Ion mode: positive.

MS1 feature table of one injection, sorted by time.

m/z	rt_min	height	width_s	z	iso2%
448.380	17.24	7.4e1	7	-	-
476.406	17.24	7.4e1	4	-	-
416.308	17.24	4.0e1	5	-	-
630.592	17.24	1.1e2	5	-	-
599.518	17.24	1.1e2	13	-	-
443.334	17.24	9.8e1	14	-	-
641.548	17.24	9.3e1	14	-	-
486.388	17.24	7.2e1	8	-	-
417.317	17.24	7.2e1	3	-	-
686.655	17.24	6.9e1	5	-	-
500.406	17.24	6.8e1	4	-	-
367.310	17.24	6.1e1	4	-	-
291.252	17.24	5.4e1	30	-	-
519.455	17.25	1.2e2	16	-	-
684.584	17.25	1.1e2	10	-	-
635.625	17.25	8.2e1	8	-	-
583.598	17.25	6.3e1	8	-	-
383.334	17.25	6.0e1	10	-	-
788.623	17.25	5.7e1	4	-	-
426.391	17.25	5.2e1	8	-	-
707.492	17.25	5.0e1	12	-	-
369.312	17.25	5.0e1	5	-	-
514.526	17.25	3.6e1	4	-	-
568.578	17.26	1.3e2	3	-	-
531.452	17.26	1.2e2	4	-	-
598.514	17.26	1.2e2	5	-	-
654.584	17.26	1.1e2	10	-	-
555.459	17.26	1.0e2	8	-	-
553.544	17.26	9.7e1	6	-	-
488.399	17.26	8.7e1	7	-	-
497.477	17.26	7.3e1	8	-	-
647.624	17.26	7.1e1	5	-	-
541.550	17.26	5.5e1	5	-	-
755.623	17.26	4.5e1	4	-	-
768.657	17.26	4.3e1	5	-	-
533.480	17.27	1.1e2	4	-	-
544.465	17.27	1.0e2	9	-	-
429.314	17.27	9.4e1	13	-	-
541.448	17.27	8.9e1	13	-	-
625.541	17.27	8.5e1	4	-	-
617.482	17.27	7.7e1	3	-	-
511.497	17.27	6.5e1	4	-	-
195.121	17.27	5.3e1	12	-	-
215.126	17.27	5.1e1	9	-	-
251.186	17.27	3.9e1	7	-	-
613.523	17.28	1.3e2	17	-	-
521.478	17.28	1.1e2	4	-	-
525.510	17.28	1.0e2	7	-	-
501.410	17.28	8.9e1	6	-	-
747.575	17.28	8.6e1	9	-	-
696.599	17.28	8.3e1	6	-	-
658.630	17.28	8.2e1	8	-	-
502.416	17.28	7.5e1	5	-	-
760.591	17.28	6.1e1	2	-	-
702.679	17.28	6.0e1	3	-	-
382.327	17.28	4.6e1	5	-	-
373.241	17.28	4.3e1	5	-	-
607.576	17.29	1.3e2	4	-	-
465.405	17.29	1.0e2	13	-	-
568.476	17.29	9.7e1	3	-	-
453.403	17.29	8.7e1	13	-	-
721.575	17.29	7.6e1	3	-	-
470.463	17.29	6.2e1	5	-	-
758.592	17.29	5.7e1	4	-	-
431.325	17.29	5.5e1	8	-	-
409.353	17.29	5.3e1	4	-	-
355.286	17.29	5.2e1	6	-	-
339.342	17.29	5.1e1	7	-	-
331.205	17.29	4.5e1	12	-	-
327.248	17.29	4.2e1	5	-	-
532.471	17.30	1.1e2	13	-	-
459.345	17.30	1.1e2	8	-	-
504.439	17.30	9.7e1	16	-	-
703.567	17.30	9.6e1	6	-	-
488.395	17.30	9.5e1	6	-	-
547.490	17.30	9.0e1	4	-	-
405.313	17.30	8.5e1	19	-	-
313.234	17.30	8.1e1	12	-	-
489.334	17.30	7.9e1	4	-	-
722.606	17.30	6.5e1	4	-	-
359.238	17.30	4.7e1	6	-	-
358.262	17.30	4.6e1	10	-	-
612.191	17.30	4.5e1	5	-	-
582.583	17.30	1.3e2	14	-	-
601.506	17.30	1.3e2	4	-	-
487.374	17.30	1.2e2	10	-	-
607.587	17.30	1.1e2	6	-	-
545.473	17.30	1.1e2	8	-	-
530.444	17.30	1.1e2	18	-	-
652.648	17.30	9.7e1	7	-	-
480.440	17.30	9.7e1	2	-	-
446.334	17.30	7.5e1	6	-	-
719.555	17.30	5.8e1	4	-	-
786.614	17.30	4.8e1	5	-	-
555.569	17.30	4.6e1	3	-	-
406.330	17.30	4.5e1	7	-	-
730.717	17.30	4.1e1	5	-	-
452.402	17.31	1.3e2	25	-	-
527.425	17.31	1.2e2	11	-	-
629.531	17.31	1.1e2	4	-	-
475.391	17.31	1.1e2	33	-	-
658.620	17.31	7.4e1	4	-	-
644.498	17.31	7.2e1	2	-	-
403.301	17.31	5.8e1	6	-	-
637.653	17.31	4.9e1	5	-	-
568.568	17.32	1.3e2	6	-	-
463.393	17.32	1.2e2	35	-	-
630.590	17.32	1.1e2	4	-	-
731.518	17.32	9.7e1	4	-	-
526.536	17.32	9.0e1	13	-	-
417.311	17.32	8.9e1	8	-	-
436.380	17.32	7.2e1	4	-	-
737.569	17.32	5.6e1	4	-	-
368.299	17.32	4.8e1	4	-	-
259.150	17.32	3.7e1	9	-	-
551.515	17.33	1.3e2	13	-	-
579.545	17.33	1.2e2	3	-	-
509.477	17.33	1.1e2	3	-	-
567.451	17.33	6.6e1	10	-	-
554.445	17.33	6.5e1	10	-	-
744.561	17.33	6.2e1	3	-	-
537.503	17.34	1.2e2	12	-	-
766.561	17.34	8.7e1	4	-	-
685.440	17.34	8.4e1	7	-	-
665.472	17.34	6.6e1	4	-	-
500.405	17.34	5.2e1	4	-	-
686.452	17.34	5.0e1	4	-	-
513.416	17.35	1.3e2	17	-	-
506.455	17.35	1.3e2	21	-	-
491.418	17.35	1.1e2	4	-	-
640.565	17.35	1.1e2	7	-	-
657.564	17.35	1.0e2	6	-	-
747.551	17.35	9.8e1	4	-	-
595.488	17.35	7.3e1	7	-	-
660.504	17.35	6.7e1	4	-	-
716.697	17.35	5.5e1	5	-	-
613.532	17.36	9.7e1	3	-	-
448.378	17.36	6.3e1	4	-	-
773.242	17.36	4.8e1	3	-	-
834.640	17.36	4.1e1	5	-	-
745.587	17.36	5.8e1	8	-	-
182.190	17.36	4.3e1	4	-	-
481.440	17.37	9.6e1	4	-	-
380.324	17.37	9.3e1	3	-	-
415.301	17.37	8.7e1	10	-	-
568.472	17.37	8.5e1	3	-	-
581.582	17.37	7.0e1	4	-	-
486.384	17.37	6.4e1	5	-	-
678.683	17.37	6.1e1	4	-	-
992.759	17.37	4.6e1	2	-	-
621.424	17.37	4.1e1	7	-	-
441.359	17.38	1.3e2	9	-	-
579.555	17.38	1.2e2	9	-	-
643.551	17.38	9.2e1	3	-	-
447.361	17.38	8.8e1	10	-	-
726.624	17.38	8.7e1	11	-	-
948.721	17.38	7.0e1	5	1	-
759.595	17.38	4.5e1	6	-	-
635.423	17.38	4.3e1	6	-	-
510.491	17.39	1.3e2	8	-	-
575.509	17.39	1.2e2	5	-	-
601.514	17.39	1.2e2	7	-	-
545.463	17.39	1.1e2	5	-	-
644.588	17.39	1.1e2	6	-	-
603.548	17.39	1.1e2	4	-	-
544.467	17.39	9.5e1	5	-	-
664.663	17.39	9.3e1	4	1	-
467.426	17.39	9.0e1	10	-	-
658.631	17.39	7.7e1	3	-	-
612.180	17.39	7.1e1	8	3	-
948.738	17.39	6.5e1	6	-	-
663.648	17.39	6.5e1	9	-	-
514.425	17.39	6.4e1	8	-	-
718.707	17.39	5.4e1	4	-	-
383.326	17.39	5.4e1	10	-	-
918.716	17.39	3.8e1	4	-	-
648.636	17.40	1.3e2	6	-	-
660.633	17.40	1.0e2	13	-	-
518.456	17.40	9.7e1	14	-	-
712.623	17.40	9.6e1	10	-	-
544.458	17.40	9.1e1	6	-	-
395.335	17.40	8.4e1	15	-	-
609.609	17.40	8.3e1	12	-	-
381.320	17.40	6.3e1	9	-	-
354.287	17.40	6.0e1	16	-	-
195.124	17.40	4.9e1	10	-	-
430.325	17.40	4.8e1	9	-	-
413.277	17.40	4.2e1	5	-	-
412.381	17.40	4.1e1	3	-	-
904.697	17.41	1.2e2	5	1	38
617.484	17.41	1.0e2	8	-	-
379.303	17.41	9.0e1	15	-	-
516.431	17.41	8.1e1	9	-	-
448.383	17.41	7.5e1	4	-	-
498.498	17.41	6.1e1	7	-	-
612.531	17.42	1.3e2	9	-	-
463.398	17.42	1.1e2	9	-	-
523.485	17.42	1.1e2	6	-	-
511.492	17.42	9.7e1	10	-	-
408.353	17.42	9.2e1	16	-	-
772.247	17.42	8.2e1	9	-	-
866.652	17.42	7.6e1	4	-	-
422.368	17.42	6.7e1	5	-	-
512.520	17.42	6.1e1	4	-	-
910.661	17.42	6.0e1	3	-	-
759.614	17.42	5.2e1	5	-	-
458.361	17.42	3.8e1	3	-	-
494.451	17.42	1.2e2	15	-	-
533.474	17.42	1.1e2	15	-	-
583.485	17.42	1.0e2	4	-	-
582.592	17.42	9.9e1	5	-	-
459.351	17.42	9.5e1	7	-	-
865.620	17.42	9.3e1	3	-	-
772.236	17.42	8.8e1	11	1	-
641.554	17.42	8.3e1	5	-	-
394.344	17.42	7.9e1	4	-	-
668.589	17.42	7.9e1	6	-	-
486.393	17.42	7.1e1	8	-	-
758.599	17.42	6.1e1	6	-	-
691.688	17.42	5.3e1	6	-	-
616.572	17.43	1.3e2	21	-	-
560.502	17.43	1.2e2	16	-	-
607.585	17.43	1.1e2	7	-	-
464.411	17.43	9.6e1	13	-	-
597.503	17.43	9.5e1	4	-	-
488.400	17.43	6.5e1	6	-	-
377.307	17.43	4.9e1	6	-	-
821.603	17.44	1.2e2	3	1	-
703.567	17.44	1.2e2	7	-	-
619.575	17.44	1.2e2	7	-	-
559.474	17.44	1.1e2	7	-	-
541.434	17.44	7.8e1	7	-	-
744.595	17.44	7.4e1	6	-	-
830.651	17.44	7.1e1	5	-	-
420.342	17.44	6.6e1	6	-	-
716.550	17.44	6.0e1	8	-	-
692.704	17.44	5.3e1	3	-	-
195.122	17.44	5.3e1	16	-	-
570.586	17.44	4.1e1	4	-	-
527.433	17.45	1.3e2	20	-	-
441.351	17.45	1.3e2	6	-	-
616.479	17.45	1.2e2	4	-	-
636.635	17.45	1.2e2	10	-	-
438.376	17.45	1.2e2	4	-	-
465.410	17.45	1.1e2	9	-	-
621.594	17.45	1.1e2	4	-	-
405.319	17.45	8.3e1	11	-	-
687.590	17.45	7.9e1	3	-	-
693.488	17.45	7.4e1	7	-	-
540.435	17.45	7.2e1	3	-	-
830.665	17.45	6.3e1	4	-	-
790.595	17.45	6.1e1	3	-	-
774.246	17.45	5.8e1	8	-	-
754.661	17.45	5.7e1	3	-	-
349.291	17.45	4.9e1	8	-	-
444.343	17.45	4.8e1	5	-	-
251.183	17.45	3.5e1	3	-	-
411.349	17.46	8.0e1	20	-	-
704.683	17.46	7.1e1	3	-	-
448.375	17.46	6.8e1	8	-	-
583.594	17.46	6.3e1	7	-	-
716.688	17.46	4.3e1	4	-	-
546.492	17.47	1.3e2	8	-	-
660.630	17.47	1.1e2	7	-	-
499.402	17.47	1.0e2	18	-	-
526.525	17.47	9.0e1	4	-	-
467.420	17.47	8.9e1	6	-	-
449.381	17.47	8.8e1	5	-	-
609.507	17.47	8.3e1	6	-	-
502.414	17.47	7.6e1	10	-	-
644.502	17.47	6.9e1	3	-	-
611.510	17.47	6.7e1	7	-	-
474.389	17.47	6.3e1	8	-	-
595.475	17.47	6.0e1	6	-	-
367.316	17.47	5.2e1	5	-	-
536.171	17.47	3.6e1	4	-	-
508.475	17.48	1.3e2	6	-	-
595.593	17.48	9.2e1	5	-	-
492.446	17.48	8.6e1	4	-	-
652.663	17.48	7.7e1	4	-	-
409.350	17.48	7.0e1	15	-	-
349.281	17.48	4.4e1	6	-	-
555.559	17.48	3.6e1	4	-	-
507.452	17.48	1.3e2	11	-	-
610.618	17.48	1.3e2	27	-	-
568.575	17.48	1.1e2	17	-	-
711.603	17.48	7.3e1	7	-	-
516.449	17.48	6.9e1	3	-	-
774.235	17.48	5.6e1	5	-	-
691.664	17.48	5.4e1	4	-	-
575.404	17.48	5.0e1	5	-	-
424.365	17.49	1.3e2	21	-	-
662.641	17.49	1.2e2	10	-	-
793.556	17.49	1.1e2	4	-	-
453.404	17.49	9.8e1	6	-	-
393.311	17.49	8.7e1	6	-	-
544.477	17.49	8.5e1	8	-	-
740.640	17.49	8.4e1	16	-	-
725.630	17.49	6.0e1	4	-	-
702.219	17.49	5.0e1	2	-	-
352.296	17.49	4.4e1	3	-	-
527.545	17.49	3.9e1	6	-	-
733.561	17.50	1.2e2	4	-	-
547.490	17.50	1.2e2	11	-	-
584.482	17.50	1.1e2	4	-	-
635.611	17.50	1.1e2	8	-	-
664.643	17.50	1.0e2	3	-	-
525.510	17.50	9.2e1	10	-	-
663.463	17.50	8.3e1	5	-	-
637.633	17.50	7.8e1	6	-	-
645.602	17.50	7.6e1	4	-	-
704.697	17.50	7.0e1	2	-	-
797.533	17.50	6.1e1	3	-	-
539.431	17.50	5.7e1	3	-	-
367.312	17.50	4.6e1	6	-	-
593.571	17.51	1.2e2	5	-	-
480.436	17.51	1.1e2	4	-	-
599.517	17.51	9.6e1	4	-	-
544.469	17.51	9.4e1	5	-	-
515.431	17.51	8.9e1	5	-	-
395.331	17.51	8.3e1	4	-	-
707.502	17.51	6.2e1	8	-	-
509.473	17.52	1.1e2	9	-	-
626.545	17.52	1.1e2	4	-	-
598.518	17.52	1.0e2	7	-	-
726.638	17.52	8.4e1	13	-	-
490.426	17.52	7.6e1	3	-	-
422.361	17.52	7.1e1	7	-	-
587.428	17.52	5.4e1	4	-	-
584.605	17.52	4.8e1	5	-	-
694.711	17.52	4.5e1	3	-	-
739.626	17.52	4.0e1	4	-	-
427.395	17.52	3.9e1	5	-	-
654.561	17.53	1.3e2	4	-	-
507.458	17.53	1.2e2	5	-	-
610.524	17.53	1.2e2	5	-	-
545.465	17.53	1.0e2	4	-	-
744.583	17.53	6.6e1	7	-	-
484.485	17.53	4.5e1	4	-	-
392.302	17.53	4.4e1	8	-	-
569.587	17.53	3.9e1	5	-	-
535.486	17.53	1.3e2	16	-	-
589.519	17.53	1.2e2	6	-	-
540.548	17.53	1.1e2	13	1	-
674.641	17.53	9.6e1	5	-	-
624.638	17.53	8.8e1	7	-	-
439.386	17.53	8.3e1	7	-	-
659.524	17.53	8.1e1	3	-	-
711.600	17.53	6.0e1	6	-	-
655.554	17.54	1.0e2	8	-	-
451.397	17.54	1.0e2	6	-	-
447.357	17.54	9.4e1	3	-	-
471.364	17.54	6.5e1	15	-	-
741.624	17.54	6.3e1	4	-	-
660.492	17.54	5.9e1	5	-	-
656.568	17.55	1.3e2	8	-	-
585.494	17.55	1.3e2	20	-	-
463.391	17.55	1.1e2	8	-	-
621.600	17.55	1.1e2	9	-	-
541.436	17.55	9.4e1	10	-	-
643.568	17.55	8.8e1	4	-	-
727.630	17.55	4.9e1	2	-	-
251.186	17.55	3.6e1	4	-	-
700.584	17.56	1.3e2	4	-	-
495.448	17.56	1.2e2	7	-	-
584.484	17.56	1.1e2	3	-	-
517.444	17.56	1.1e2	3	-	-
575.523	17.56	1.0e2	8	-	-
475.388	17.56	1.0e2	7	-	-
467.425	17.56	7.8e1	6	-	-
338.336	17.56	7.1e1	8	-	-
669.568	17.56	7.0e1	3	-	-
747.571	17.56	6.7e1	9	-	-
583.597	17.56	5.6e1	5	-	-
718.706	17.56	4.5e1	4	-	-
182.188	17.56	3.6e1	5	-	-
558.474	17.57	1.3e2	11	-	-
591.536	17.57	1.2e2	6	-	-
635.602	17.57	1.2e2	4	-	-
577.542	17.57	1.1e2	3	-	-
523.851	17.57	1.1e2	6	1	-
461.382	17.57	1.0e2	3	-	-
712.619	17.57	8.9e1	9	-	-
399.310	17.57	6.8e1	2	-	-
680.698	17.57	6.4e1	8	-	-
381.320	17.57	6.1e1	6	-	-
402.289	17.57	5.7e1	18	-	-
412.373	17.57	5.0e1	11	-	-
442.350	17.57	4.5e1	4	-	-
479.425	17.58	1.1e2	26	-	-
611.537	17.58	1.1e2	8	-	-
616.578	17.58	1.1e2	7	-	-
639.532	17.58	8.0e1	6	-	-
690.686	17.58	7.1e1	11	-	-
667.558	17.58	6.3e1	2	-	-
998.294	17.58	5.0e1	7	1	73
587.495	17.59	1.3e2	4	-	-
546.488	17.59	1.2e2	8	-	-
464.415	17.59	1.2e2	5	-	-
526.529	17.59	9.2e1	11	-	-
